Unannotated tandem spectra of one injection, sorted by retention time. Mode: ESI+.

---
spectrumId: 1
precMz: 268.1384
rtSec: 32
mzs: [85.0788, 87.0966, 93.9961, 94.0323, 94.0597, 97.0738, 110.0284, 119.0304, 120.0188, 121.0623, 132.0965, 136.0598, 137.0418, 138.0485, 141.0608, 142.9441, 165.1025, 183.1041, 212.9745, 216.9881]
intensities: [8, 7, 6, 5, 6, 8, 6, 21, 6, 11, 5, 19, 100, 14, 7, 7, 6, 5, 6, 5]

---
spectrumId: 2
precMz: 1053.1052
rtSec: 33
mzs: [131.1594, 132.0994, 220.0335, 243.0532, 290.0876, 328.9511, 669.3101, 922.0076, 923.0031, 923.1506, 923.9921]
intensities: [7, 10, 10, 7, 7, 8, 10, 100, 33, 5, 13]

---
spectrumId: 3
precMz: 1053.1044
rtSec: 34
mzs: [130.1562, 132.0973, 170.0580, 220.0297, 647.0706, 786.3345, 922.0085, 923.0084]
intensities: [4, 13, 5, 4, 5, 5, 100, 30]

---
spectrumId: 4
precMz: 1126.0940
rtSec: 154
mzs: [146.0565, 188.0677, 189.0570, 204.0651, 205.0957, 206.0996, 227.0764, 249.0622, 324.1446, 344.9363, 380.1063, 474.3449, 561.2057, 686.2490, 702.1971, 718.9680, 759.2367, 794.5227, 799.0228, 840.7238, 900.0533, 922.0036, 922.1071, 922.2087, 923.0473, 924.0541, 927.4956, 1061.6907]
intensities: [23, 96, 12, 8, 100, 20, 11, 14, 10, 8, 10, 12, 8, 11, 9, 8, 10, 15, 10, 8, 8, 28, 14, 11, 8, 9, 8, 9]

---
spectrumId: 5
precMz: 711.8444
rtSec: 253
mzs: [84.0788, 86.0922, 118.0841, 120.0799, 130.1053, 132.0923, 133.0932, 187.0697, 203.0987, 215.1403, 227.1393, 229.1510, 276.1546, 285.1693, 298.1367, 315.1749, 321.1281, 371.1566, 383.1819, 512.7676, 545.0860, 552.2637, 555.3253, 573.3046, 586.2830, 591.8264, 637.4893, 661.4042]
intensities: [13, 13, 13, 16, 12, 12, 14, 11, 100, 19, 17, 12, 12, 14, 11, 13, 11, 12, 11, 12, 11, 15, 11, 16, 13, 11, 10, 13]

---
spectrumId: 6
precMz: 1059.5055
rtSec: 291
mzs: [136.0721, 201.1192, 203.0528, 219.1315, 220.1341, 245.1128, 292.1708, 319.1614, 342.1659, 365.1725, 366.1978, 419.2396, 442.0164, 481.2413, 526.2106, 559.2487, 646.3439, 661.2992, 777.3799, 778.3462, 847.4182, 878.4307, 887.4377, 935.4431, 937.4507, 943.9695, 970.8165, 1040.4954]
intensities: [23, 22, 16, 100, 22, 18, 20, 19, 15, 16, 36, 15, 16, 16, 15, 16, 22, 23, 48, 21, 16, 20, 15, 21, 23, 17, 19, 16]

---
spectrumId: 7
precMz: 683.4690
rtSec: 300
mzs: [122.9991, 171.0939, 173.1098, 177.2087, 195.0961, 195.9967, 201.1142, 202.1106, 235.1116, 238.1113, 247.0712, 256.8334, 308.9527, 349.2066, 353.2274, 353.2842, 354.2348, 356.2327, 369.1950, 372.7251, 374.1079, 412.9627, 433.1677, 449.2426, 451.8713, 518.2745, 551.2253, 563.2850]
intensities: [6, 8, 7, 6, 7, 7, 8, 7, 8, 8, 7, 7, 8, 6, 100, 7, 21, 8, 7, 7, 7, 7, 6, 7, 8, 7, 7, 7]

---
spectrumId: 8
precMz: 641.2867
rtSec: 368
mzs: [119.0562, 119.0840, 159.0912, 166.0355, 196.1387, 204.0427, 227.1735, 230.1394, 231.1291, 233.0725, 235.0690, 242.0786, 254.1295, 300.1126, 301.1151, 308.2265, 367.1493, 368.1581, 369.1608, 434.1852, 434.6861, 435.1833, 437.1927, 438.1955, 439.1942, 473.3719, 525.1868, 551.1228]
intensities: [11, 18, 12, 17, 11, 15, 15, 11, 11, 47, 12, 12, 12, 100, 14, 11, 50, 33, 14, 44, 28, 12, 41, 22, 14, 12, 11, 12]

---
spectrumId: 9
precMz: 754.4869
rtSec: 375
mzs: [155.0405, 184.0704, 184.0968, 206.1068, 224.9611, 255.9776, 264.9020, 291.9744, 296.1912, 335.2157, 335.8966, 336.2173, 337.2168, 339.2311, 360.1649, 380.0686, 390.0740, 393.1660, 437.0579, 437.1915, 437.2521, 438.1957, 453.1647, 510.3681, 597.1741, 617.1136, 630.0396, 642.3309]
intensities: [6, 40, 5, 6, 6, 6, 5, 5, 5, 7, 5, 6, 5, 5, 7, 7, 6, 6, 5, 100, 6, 33, 5, 5, 5, 5, 5, 5]

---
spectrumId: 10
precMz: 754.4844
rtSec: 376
mzs: [125.0316, 160.9421, 184.0702, 185.0744, 213.0043, 227.1788, 247.0122, 261.1236, 284.1840, 317.1870, 333.1987, 336.2318, 340.2833, 357.1944, 404.4677, 407.1989, 421.2779, 434.2613, 437.1928, 437.2701, 437.4361, 438.0267, 438.1951, 439.1942, 625.7856, 638.1788, 642.9886, 750.6528]
intensities: [7, 8, 32, 9, 7, 8, 7, 6, 8, 7, 7, 7, 6, 7, 7, 6, 9, 7, 100, 8, 7, 7, 25, 9, 6, 7, 9, 7]

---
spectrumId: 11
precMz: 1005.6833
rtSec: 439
mzs: [170.0323, 184.0726, 216.0585, 270.1364, 290.0785, 341.3101, 341.3688, 353.2603, 427.4323, 461.2598, 464.3055, 465.2822, 482.3205, 504.3036, 519.3754, 522.0516, 524.3685, 525.3763, 526.2838, 526.3759, 527.2933, 527.4112, 530.4010, 613.3364, 707.3123, 734.2946, 779.2402, 1001.5848]
intensities: [7, 28, 6, 6, 7, 13, 7, 8, 9, 10, 7, 8, 42, 15, 6, 7, 100, 16, 62, 10, 17, 6, 7, 7, 7, 8, 8, 7]

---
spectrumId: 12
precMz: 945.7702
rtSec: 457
mzs: [114.1007, 177.0980, 215.1655, 226.2272, 292.1036, 296.7458, 323.2649, 337.2794, 341.2025, 342.2191, 343.2243, 343.9487, 345.2365, 346.2430, 346.3027, 347.2420, 366.1373, 583.4534, 624.0915, 639.4832, 640.4873, 641.4770, 641.5734, 642.4914, 644.5223, 645.5099, 646.5013, 649.5383]
intensities: [2, 2, 2, 2, 2, 3, 2, 4, 13, 3, 3, 3, 100, 25, 2, 5, 2, 2, 2, 3, 4, 5, 2, 3, 2, 4, 3, 2]

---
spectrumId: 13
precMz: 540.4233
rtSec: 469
mzs: [82.0714, 84.0789, 102.0892, 104.1039, 123.1155, 140.0666, 184.0706, 185.0732, 196.1806, 223.1577, 252.1560, 260.8376, 283.2621, 300.3013, 305.0832, 321.2362, 340.3179, 341.3218, 351.2567, 355.2094, 355.3176, 366.3362, 385.3219, 446.3320, 478.3367, 480.3392, 538.3932, 540.4231]
intensities: [16, 20, 25, 16, 30, 34, 76, 35, 13, 16, 15, 16, 30, 14, 14, 15, 100, 29, 16, 19, 17, 38, 14, 16, 15, 15, 14, 18]

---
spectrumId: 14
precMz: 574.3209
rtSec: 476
mzs: [85.0259, 107.9223, 111.0423, 119.0818, 120.0039, 120.0851, 131.0141, 133.0815, 134.0924, 143.0943, 169.2115, 184.0697, 191.1404, 222.1463, 227.1098, 251.1101, 253.1220, 261.1075, 269.0952, 275.0991, 277.1464, 278.1540, 309.1487, 313.2727, 321.2382, 343.2234, 403.2092, 421.2066]
intensities: [15, 12, 16, 100, 15, 20, 11, 12, 13, 10, 12, 26, 12, 14, 12, 15, 14, 11, 12, 11, 24, 11, 11, 11, 13, 17, 13, 12]

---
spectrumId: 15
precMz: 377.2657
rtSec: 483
mzs: [69.9254, 91.0517, 110.8999, 117.0648, 128.0594, 129.0669, 154.9959, 173.1361, 182.0839, 184.0661, 184.1182, 185.0960, 185.1501, 186.1360, 199.2020, 205.0464, 209.1027, 211.1226, 223.1162, 254.1456, 264.2636, 293.2017, 319.1938, 320.2531, 357.0027, 361.3237, 375.3705, 377.2627]
intensities: [17, 20, 23, 21, 25, 24, 25, 16, 100, 19, 15, 28, 22, 15, 20, 17, 18, 24, 20, 21, 28, 15, 19, 27, 17, 21, 19, 16]

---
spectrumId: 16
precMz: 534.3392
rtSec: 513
mzs: [94.0716, 104.1011, 119.0860, 123.0809, 123.1140, 167.0618, 193.1244, 196.0833, 219.1712, 220.1185, 250.1086, 271.2878, 277.2166, 287.1304, 293.2119, 305.1876, 338.3200, 364.1747, 367.2196, 391.2840, 422.1269, 422.2098, 452.4171, 470.3368, 478.3462, 531.4547, 532.4817, 534.3409]
intensities: [16, 12, 11, 13, 12, 14, 11, 13, 12, 13, 12, 11, 11, 12, 15, 11, 11, 20, 12, 12, 11, 33, 14, 12, 13, 17, 11, 100]

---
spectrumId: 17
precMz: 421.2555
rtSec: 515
mzs: [81.8842, 119.0389, 125.0576, 126.0494, 135.0402, 140.0643, 148.8750, 149.0160, 153.0500, 155.0553, 171.0863, 171.1352, 172.1425, 184.0754, 219.1374, 227.1277, 253.0660, 301.2655, 304.2124, 309.1273, 309.1662, 321.1358, 321.2035, 361.2405, 372.3571, 405.3195, 419.3215, 421.2553]
intensities: [16, 12, 11, 15, 11, 11, 12, 11, 31, 13, 12, 100, 18, 13, 11, 12, 14, 11, 14, 34, 12, 13, 12, 12, 12, 17, 13, 47]

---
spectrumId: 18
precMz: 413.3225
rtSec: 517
mzs: [95.0458, 100.0323, 102.0565, 105.0626, 107.0453, 111.0779, 125.0554, 126.0494, 135.0389, 139.0404, 153.0530, 161.1262, 162.0738, 171.0601, 172.0565, 221.1932, 227.1264, 233.1256, 240.2635, 242.2767, 251.1281, 257.1554, 264.2823, 290.2884, 298.3296, 316.1220, 353.1705, 407.6881]
intensities: [17, 14, 16, 11, 12, 12, 35, 15, 44, 14, 100, 14, 13, 17, 20, 13, 12, 13, 23, 14, 13, 14, 13, 12, 14, 13, 14, 16]

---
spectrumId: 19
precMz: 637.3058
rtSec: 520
mzs: [83.0457, 147.1138, 163.0149, 189.1553, 190.1635, 239.0462, 274.1408, 295.1117, 296.1059, 337.0231, 337.0755, 338.0235, 339.0310, 351.1673, 384.2835, 393.0862, 394.0885, 449.1519, 469.1155, 470.1089, 525.1783, 526.1858, 527.1859, 581.2424, 582.2446, 583.2438, 584.2471, 637.3054]
intensities: [3, 9, 3, 3, 3, 7, 2, 3, 3, 39, 6, 5, 2, 3, 3, 55, 14, 3, 15, 3, 46, 9, 3, 100, 31, 7, 3, 24]

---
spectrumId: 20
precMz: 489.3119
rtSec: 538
mzs: [95.0789, 105.0648, 109.0986, 120.0715, 124.9960, 184.0725, 201.0582, 202.0573, 207.1984, 229.2299, 231.1269, 251.0504, 260.1897, 265.0735, 266.7819, 267.2854, 303.1872, 307.0972, 328.2822, 331.1590, 363.1635, 367.7838, 372.2806, 377.1985, 409.3277, 487.3444, 487.4322, 489.3127]
intensities: [6, 7, 6, 6, 8, 7, 8, 7, 7, 7, 6, 6, 6, 7, 6, 6, 7, 8, 8, 7, 6, 7, 8, 6, 11, 7, 6, 100]

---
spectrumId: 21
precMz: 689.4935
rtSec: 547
mzs: [52.9805, 83.0776, 95.0836, 132.1018, 175.1325, 184.0715, 185.0724, 212.0885, 250.1746, 253.1768, 255.1735, 257.1620, 259.2094, 264.8407, 281.1426, 291.2089, 292.2087, 314.1989, 371.3759, 391.2462, 406.1525, 409.2647, 437.3487, 503.4355, 685.4252, 686.4458, 687.4788, 689.4932]
intensities: [9, 7, 8, 9, 10, 33, 7, 8, 8, 8, 8, 9, 7, 9, 8, 9, 8, 7, 8, 14, 7, 10, 7, 7, 8, 10, 38, 100]

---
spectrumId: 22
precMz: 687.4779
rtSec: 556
mzs: [109.0966, 115.0689, 137.0925, 149.0623, 152.0405, 177.1059, 184.0713, 219.1726, 220.1423, 220.1741, 279.1218, 280.1172, 317.2085, 319.2249, 322.1595, 335.1858, 339.3010, 390.3727, 426.0819, 445.1819, 501.2511, 549.5151, 576.6599, 661.4935, 684.4208, 684.4612, 685.4373, 687.4797]
intensities: [16, 19, 18, 15, 16, 15, 93, 21, 15, 14, 47, 16, 21, 15, 15, 17, 15, 15, 17, 94, 15, 18, 15, 15, 15, 26, 55, 100]

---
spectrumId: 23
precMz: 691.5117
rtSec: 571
mzs: [81.0642, 94.0755, 97.0958, 105.0689, 109.1028, 138.0882, 184.0240, 184.0708, 205.1890, 224.1629, 253.0157, 299.1959, 327.3358, 353.2315, 354.2889, 384.3164, 398.3586, 409.2509, 419.3708, 463.2979, 467.3802, 533.3724, 551.4867, 658.4905, 675.5452, 688.4762, 689.4836, 691.5081]
intensities: [18, 19, 12, 15, 15, 16, 15, 46, 13, 16, 15, 13, 14, 21, 13, 14, 14, 21, 14, 24, 15, 16, 13, 13, 15, 36, 55, 100]

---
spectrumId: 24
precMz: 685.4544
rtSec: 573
mzs: [88.9940, 108.9119, 139.0687, 153.0938, 195.1382, 227.0891, 227.1790, 229.1411, 261.1945, 265.2485, 271.2554, 282.2840, 295.0806, 306.7422, 310.2021, 333.1954, 339.2497, 339.2858, 351.2109, 389.2358, 391.2608, 493.4301, 510.4044, 533.4173, 575.4241, 682.5978, 683.4490, 685.4517]
intensities: [15, 13, 13, 13, 13, 13, 14, 18, 13, 35, 13, 17, 13, 15, 16, 21, 14, 42, 17, 16, 13, 14, 14, 14, 16, 15, 15, 100]

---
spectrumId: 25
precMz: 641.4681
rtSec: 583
mzs: [107.0485, 190.1012, 216.1368, 223.0948, 234.1465, 244.1378, 253.1423, 260.1238, 262.1426, 263.1415, 264.2690, 278.1392, 280.1543, 281.1523, 284.2711, 298.1642, 302.2068, 317.1862, 320.1519, 322.1569, 335.1832, 336.1960, 340.1740, 410.2896, 472.2729, 477.3171, 478.3208, 604.5464]
intensities: [9, 10, 26, 13, 24, 15, 12, 11, 44, 14, 23, 12, 100, 17, 14, 33, 13, 20, 18, 16, 10, 12, 11, 15, 11, 56, 30, 9]

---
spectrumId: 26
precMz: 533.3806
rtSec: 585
mzs: [84.0390, 109.0343, 109.0987, 123.1141, 127.0760, 132.0768, 173.1272, 175.1510, 195.1001, 207.2071, 223.1402, 227.1040, 229.1380, 233.1449, 246.1103, 251.1287, 254.1427, 267.1646, 276.1224, 329.6885, 339.2862, 340.2964, 384.7335, 486.4717, 495.4087, 531.0061, 531.4096, 533.3816]
intensities: [12, 14, 12, 12, 12, 12, 14, 16, 25, 13, 12, 12, 14, 13, 12, 13, 12, 12, 14, 13, 17, 15, 12, 12, 17, 17, 28, 100]

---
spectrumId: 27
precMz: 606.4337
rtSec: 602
mzs: [129.0693, 135.1120, 167.0954, 184.0726, 194.1010, 234.1439, 255.1674, 258.1476, 264.2652, 265.2679, 276.1557, 281.1429, 289.7641, 294.2080, 304.1609, 306.3211, 349.1666, 388.8072, 394.2431, 434.2863, 435.2836, 435.3311, 493.8127, 494.2975, 495.3153, 589.4564, 604.5828, 606.4326]
intensities: [14, 16, 16, 17, 13, 13, 13, 13, 13, 12, 38, 16, 14, 13, 17, 14, 13, 12, 13, 24, 13, 14, 16, 16, 13, 13, 22, 100]

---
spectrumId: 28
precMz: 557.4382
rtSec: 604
mzs: [120.0801, 144.1067, 152.1163, 162.1295, 177.1084, 209.1774, 219.0962, 257.2703, 265.2676, 292.2935, 304.2957, 335.3392, 339.2932, 345.1623, 377.1288, 377.2601, 404.3396, 438.4384, 455.3180, 495.3416, 497.3389, 497.4276, 515.3242, 526.6902, 539.4352, 554.3760, 555.5732, 557.4376]
intensities: [9, 9, 7, 11, 10, 6, 11, 9, 6, 8, 7, 6, 7, 8, 9, 9, 9, 6, 6, 6, 7, 6, 7, 7, 6, 7, 6, 100]

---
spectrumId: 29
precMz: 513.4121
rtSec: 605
mzs: [95.0809, 124.1176, 142.9352, 158.0127, 161.1315, 175.0327, 176.9923, 177.1086, 250.1341, 255.2468, 281.1630, 312.2046, 316.7980, 316.8653, 349.3339, 364.3611, 389.3210, 395.8829, 426.8004, 465.5601, 469.3206, 481.3951, 505.5838, 507.2389, 510.3928, 510.5933, 511.3976, 513.4134]
intensities: [4, 3, 3, 2, 2, 2, 3, 2, 3, 3, 2, 2, 3, 3, 2, 2, 3, 2, 3, 4, 3, 2, 2, 2, 3, 2, 2, 100]

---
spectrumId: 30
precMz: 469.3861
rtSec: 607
mzs: [85.0957, 89.0579, 134.0904, 160.1012, 163.1211, 171.0632, 189.1562, 202.1056, 213.1120, 225.0539, 253.1741, 259.7158, 265.9582, 266.2825, 283.2904, 287.1781, 291.1635, 322.3025, 379.3642, 387.0104, 390.2552, 433.2436, 437.3744, 448.4522, 465.4144, 467.3892, 467.4519, 469.3852]
intensities: [3, 2, 2, 2, 2, 2, 3, 3, 2, 2, 2, 2, 2, 2, 2, 3, 2, 2, 2, 3, 2, 2, 2, 2, 2, 2, 2, 100]

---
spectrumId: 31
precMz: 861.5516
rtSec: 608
mzs: [149.0557, 184.0728, 299.8458, 415.1743, 416.1787, 471.2369, 472.2410, 473.2366, 474.2508, 527.2982, 528.3048, 563.2244, 564.2418, 581.2380, 582.2356, 583.2447, 583.3646, 603.5144, 619.2858, 637.3033, 675.3466, 676.6508, 693.3654, 694.3721, 731.4113, 732.4392, 858.5344, 861.5522]
intensities: [13, 12, 10, 99, 40, 72, 24, 10, 13, 100, 30, 49, 13, 43, 11, 10, 16, 11, 17, 24, 18, 11, 10, 11, 18, 17, 15, 28]

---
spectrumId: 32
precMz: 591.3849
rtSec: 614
mzs: [165.0532, 167.0648, 185.0731, 195.0660, 197.8545, 207.1379, 211.0579, 212.0548, 213.0692, 269.1372, 283.8618, 309.3221, 310.3118, 327.3346, 367.1303, 418.2454, 419.2402, 475.3024, 480.2654, 531.3634, 532.3713, 533.3730, 588.4133, 588.5526, 589.4040, 589.5100, 589.5479, 591.3818]
intensities: [14, 26, 20, 25, 14, 22, 51, 17, 74, 27, 15, 15, 27, 29, 16, 21, 19, 15, 19, 29, 19, 28, 14, 27, 25, 14, 15, 100]

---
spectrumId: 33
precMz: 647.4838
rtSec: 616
mzs: [95.0962, 135.1071, 142.1161, 149.1276, 150.0880, 159.1188, 161.1286, 184.0781, 209.1342, 226.9420, 252.2687, 260.2343, 264.2679, 265.2728, 282.2737, 283.2762, 292.2917, 335.2064, 337.2894, 368.3821, 369.2716, 388.1482, 435.3316, 462.3477, 505.3413, 539.3333, 645.4580, 647.4804]
intensities: [12, 13, 14, 12, 12, 14, 18, 23, 13, 13, 26, 12, 100, 19, 43, 20, 17, 12, 15, 15, 15, 12, 15, 15, 13, 12, 22, 69]

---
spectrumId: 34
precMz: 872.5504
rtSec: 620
mzs: [86.0666, 161.1138, 168.0784, 173.1520, 174.1238, 184.0714, 204.1254, 207.9958, 298.1720, 344.1889, 354.1579, 391.1954, 421.2210, 428.2552, 446.2592, 451.2724, 490.2937, 514.1431, 531.3084, 537.3325, 607.5702, 740.3948, 752.5005, 812.5181, 813.6258, 869.5984, 869.7253, 872.5478]
intensities: [20, 13, 15, 15, 12, 42, 13, 17, 11, 12, 14, 20, 11, 14, 15, 16, 12, 11, 12, 12, 12, 11, 12, 11, 13, 14, 13, 100]

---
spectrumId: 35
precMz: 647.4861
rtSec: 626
mzs: [117.0974, 126.0944, 128.1136, 163.9728, 175.0933, 184.0707, 185.0721, 221.1376, 247.2386, 249.1417, 252.2656, 264.2676, 265.2731, 276.1955, 281.1498, 282.2839, 295.2755, 315.2716, 329.2379, 335.2235, 460.3722, 492.4447, 537.3635, 547.1138, 589.5487, 644.6002, 645.4705, 647.4838]
intensities: [8, 10, 9, 8, 8, 8, 8, 9, 11, 8, 15, 86, 10, 9, 9, 13, 8, 8, 8, 10, 10, 9, 8, 8, 9, 14, 28, 100]

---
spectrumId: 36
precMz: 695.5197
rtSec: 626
mzs: [101.0651, 133.0841, 184.0744, 205.0839, 228.1353, 229.1210, 230.1552, 246.1507, 256.1338, 257.1407, 267.0925, 274.1468, 292.1581, 302.1369, 303.1432, 320.1490, 321.1528, 322.1991, 338.1612, 348.2169, 376.2133, 394.2296, 396.2217, 632.4495, 640.4487, 692.5186, 693.4694, 693.6090]
intensities: [5, 5, 7, 6, 6, 5, 6, 8, 16, 7, 5, 12, 15, 20, 6, 100, 18, 10, 8, 7, 8, 8, 7, 5, 7, 8, 6, 7]

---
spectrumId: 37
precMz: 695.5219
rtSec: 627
mzs: [120.9642, 173.0632, 184.0695, 218.0504, 228.1345, 230.1521, 246.1472, 255.0849, 256.1332, 257.1340, 274.1423, 275.1437, 292.1526, 302.1372, 303.1703, 320.1482, 321.1518, 322.1559, 338.1543, 376.2078, 378.2180, 394.2192, 506.3522, 640.4456, 692.6038, 693.4530, 693.4968, 693.5242]
intensities: [4, 4, 10, 4, 4, 5, 11, 4, 19, 4, 21, 6, 7, 23, 5, 100, 35, 4, 5, 4, 4, 6, 4, 8, 4, 5, 6, 5]

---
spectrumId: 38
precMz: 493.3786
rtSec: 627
mzs: [107.0487, 122.1258, 130.8825, 134.8719, 153.0595, 181.0449, 181.0751, 195.0855, 219.1673, 222.9622, 252.1503, 253.0381, 268.1834, 309.1037, 310.1061, 348.6989, 365.1695, 405.3233, 406.3275, 407.3208, 431.3153, 433.3228, 434.3252, 435.3208, 451.3308, 452.3344, 454.3318, 493.3813]
intensities: [9, 9, 8, 8, 9, 22, 8, 9, 8, 10, 8, 12, 8, 16, 11, 9, 16, 100, 64, 9, 9, 99, 40, 12, 46, 24, 14, 13]

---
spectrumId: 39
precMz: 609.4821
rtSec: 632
mzs: [95.0828, 121.0620, 147.1154, 174.1245, 176.1403, 177.1254, 201.0751, 202.1219, 204.1368, 205.1393, 211.0563, 220.1335, 230.1175, 232.1360, 248.1282, 250.1410, 264.2684, 266.1320, 276.1213, 277.1278, 294.1321, 295.1335, 313.2751, 350.1991, 365.1580, 423.1978, 502.3071, 607.4301]
intensities: [7, 18, 17, 11, 11, 28, 9, 25, 73, 13, 7, 13, 8, 9, 22, 13, 7, 11, 100, 38, 18, 8, 13, 18, 8, 10, 8, 10]

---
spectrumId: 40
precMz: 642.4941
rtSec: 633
mzs: [83.0805, 111.1136, 135.0010, 147.1293, 161.0597, 163.0371, 163.0720, 163.1462, 177.1138, 181.0482, 189.0521, 191.0672, 208.0606, 209.0791, 212.0856, 235.0593, 236.2809, 253.0676, 254.0766, 255.0716, 259.2066, 271.0817, 283.1762, 313.2692, 327.1918, 351.2465, 353.2381, 383.2045]
intensities: [15, 16, 15, 17, 16, 23, 22, 25, 18, 85, 25, 26, 17, 19, 14, 25, 15, 100, 15, 25, 16, 20, 15, 30, 19, 20, 15, 20]

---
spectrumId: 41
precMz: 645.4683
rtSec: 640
mzs: [107.0795, 155.1026, 161.1290, 163.0677, 181.0476, 181.0885, 252.2576, 253.0713, 264.2600, 275.1993, 279.2264, 293.2105, 313.2733, 324.2968, 333.2007, 335.2256, 360.0671, 389.2231, 390.2433, 391.2470, 423.1977, 424.2089, 461.8943, 467.3783, 473.3385, 536.3149, 603.5114, 645.4674]
intensities: [8, 8, 7, 8, 7, 11, 8, 7, 8, 9, 7, 11, 14, 7, 14, 6, 7, 16, 11, 9, 14, 7, 7, 7, 7, 7, 9, 100]

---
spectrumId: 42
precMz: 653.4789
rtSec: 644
mzs: [101.0792, 109.0968, 111.0782, 129.0650, 141.1207, 151.1180, 163.1440, 179.1438, 221.0727, 227.1312, 234.2507, 239.1224, 241.1895, 252.2683, 264.2666, 265.2691, 266.2692, 267.0858, 272.1962, 293.1991, 299.3064, 383.3356, 469.7691, 544.3834, 556.3029, 651.4693, 651.5065, 653.4864]
intensities: [11, 11, 11, 11, 13, 12, 11, 10, 12, 15, 11, 12, 11, 22, 100, 20, 13, 17, 14, 11, 13, 11, 12, 13, 11, 11, 14, 53]

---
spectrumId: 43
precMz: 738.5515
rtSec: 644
mzs: [86.0918, 104.1005, 109.0988, 118.0501, 120.9622, 144.1167, 144.9579, 155.0038, 164.0060, 184.0718, 185.0730, 257.2327, 267.0098, 330.8812, 351.2615, 439.3421, 440.7361, 577.5272, 599.5033, 600.5118, 671.4885, 672.5030, 672.6190, 673.6323, 675.5204, 735.4874, 736.5053, 738.5491]
intensities: [13, 12, 13, 12, 12, 15, 13, 11, 24, 87, 26, 13, 11, 11, 11, 11, 11, 18, 31, 14, 30, 17, 11, 13, 11, 11, 12, 100]

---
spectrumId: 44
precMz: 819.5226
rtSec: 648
mzs: [90.9760, 109.0718, 116.0886, 158.9637, 184.0708, 185.0787, 254.1270, 283.9967, 289.0879, 306.1038, 323.1140, 380.1660, 389.1838, 439.3805, 510.2959, 513.3055, 548.4209, 549.4150, 575.5132, 697.5722, 756.5328, 759.4962, 760.5000, 765.6894, 815.5735, 816.5654, 817.5687, 819.5229]
intensities: [11, 11, 11, 10, 81, 15, 13, 11, 10, 21, 21, 10, 10, 11, 11, 11, 11, 17, 10, 10, 14, 15, 20, 10, 14, 30, 38, 100]

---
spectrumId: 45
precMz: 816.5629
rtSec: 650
mzs: [126.0519, 165.0870, 166.1128, 184.0719, 208.0035, 223.0929, 281.0963, 305.1002, 306.0986, 319.2619, 323.1124, 323.1709, 361.1660, 379.1693, 397.1810, 453.2440, 565.3632, 621.4478, 689.6042, 756.5472, 759.4984, 790.6533, 792.0177, 813.5594, 813.6519, 814.5493, 815.0266, 816.5609]
intensities: [16, 21, 17, 100, 18, 16, 17, 38, 26, 19, 45, 19, 34, 23, 29, 19, 26, 16, 16, 19, 30, 17, 16, 39, 24, 41, 18, 93]

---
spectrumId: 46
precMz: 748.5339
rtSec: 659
mzs: [91.0500, 104.0993, 116.9317, 124.0844, 182.0789, 184.0693, 185.0753, 211.0739, 228.0821, 267.2630, 273.2202, 297.1057, 323.1059, 506.3485, 554.4047, 576.3852, 603.5389, 604.5346, 605.5446, 606.5521, 607.5530, 666.5357, 688.5082, 689.5156, 689.6252, 745.5867, 746.4720, 748.5273]
intensities: [12, 12, 12, 20, 18, 81, 21, 13, 15, 12, 12, 12, 16, 18, 18, 18, 17, 32, 59, 25, 19, 28, 49, 27, 16, 20, 16, 100]

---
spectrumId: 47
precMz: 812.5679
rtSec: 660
mzs: [66.9327, 101.0672, 102.0729, 165.0053, 171.1049, 184.0705, 185.0721, 243.0949, 263.0938, 305.0933, 313.0976, 320.1544, 344.1519, 371.1584, 390.2318, 483.3557, 509.3815, 603.5334, 604.5817, 626.5026, 631.4636, 636.3534, 643.5292, 644.5392, 730.9120, 753.5162, 756.5422, 810.5897]
intensities: [13, 28, 15, 13, 13, 100, 21, 13, 15, 13, 12, 13, 12, 13, 13, 13, 13, 17, 13, 14, 12, 13, 16, 19, 13, 13, 17, 26]

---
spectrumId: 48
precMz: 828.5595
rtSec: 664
mzs: [143.8256, 146.9787, 184.0697, 255.1581, 288.1632, 295.1140, 306.1742, 306.9849, 334.1664, 335.1685, 337.1357, 352.1733, 353.1781, 374.1649, 392.1714, 465.3073, 468.2850, 478.3297, 624.5093, 648.6309, 656.4036, 756.5421, 768.5453, 769.4666, 770.5533, 825.6025, 826.6099, 828.5588]
intensities: [10, 24, 34, 10, 11, 24, 12, 12, 48, 13, 11, 25, 16, 16, 12, 13, 10, 14, 10, 11, 13, 11, 14, 10, 22, 16, 12, 100]

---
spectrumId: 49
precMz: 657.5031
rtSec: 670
mzs: [125.1315, 175.1033, 190.1165, 197.0781, 210.1127, 213.1637, 235.2367, 243.2243, 244.1367, 253.0754, 265.2706, 279.2058, 282.2734, 283.2562, 291.1865, 319.2200, 345.3541, 385.2906, 434.3147, 477.3008, 486.3657, 506.6738, 527.3652, 528.3746, 654.5573, 654.6895, 655.4870, 657.4974]
intensities: [16, 13, 14, 14, 15, 14, 14, 13, 14, 15, 15, 18, 14, 14, 15, 15, 13, 13, 17, 20, 15, 14, 13, 15, 16, 14, 100, 82]

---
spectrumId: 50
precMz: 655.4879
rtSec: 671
mzs: [109.1005, 119.0844, 121.0973, 155.1393, 176.0562, 207.0551, 225.0776, 241.2213, 244.2112, 261.2122, 266.2460, 295.2336, 301.8660, 312.7520, 316.2950, 317.2149, 339.2896, 352.2390, 363.3023, 393.2403, 397.3110, 477.3152, 554.1790, 566.1998, 618.6791, 651.4737, 653.4734, 655.4852]
intensities: [14, 13, 14, 10, 13, 14, 13, 12, 11, 12, 11, 14, 11, 13, 11, 12, 12, 11, 14, 10, 10, 11, 12, 11, 12, 16, 35, 100]

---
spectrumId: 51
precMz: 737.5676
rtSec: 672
mzs: [114.0559, 120.9661, 124.9936, 144.0684, 181.0444, 184.0699, 185.0779, 218.1525, 233.0830, 251.0897, 258.1497, 264.0288, 269.1032, 288.1142, 302.1390, 306.1315, 308.1465, 309.1516, 313.2901, 325.1521, 326.1601, 348.1460, 404.2007, 465.3445, 465.4131, 599.4994, 734.4999, 735.5046]
intensities: [13, 15, 18, 12, 16, 100, 12, 11, 15, 41, 21, 12, 13, 17, 14, 20, 27, 12, 12, 12, 13, 26, 14, 12, 11, 14, 20, 20]

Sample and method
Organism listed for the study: Homo sapiens
Acquired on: maXis
Preparation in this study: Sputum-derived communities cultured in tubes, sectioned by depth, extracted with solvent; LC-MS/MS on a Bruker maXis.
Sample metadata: material: sputum culture section; treatment: tobramycin
Title: 3D WinCF Tubes
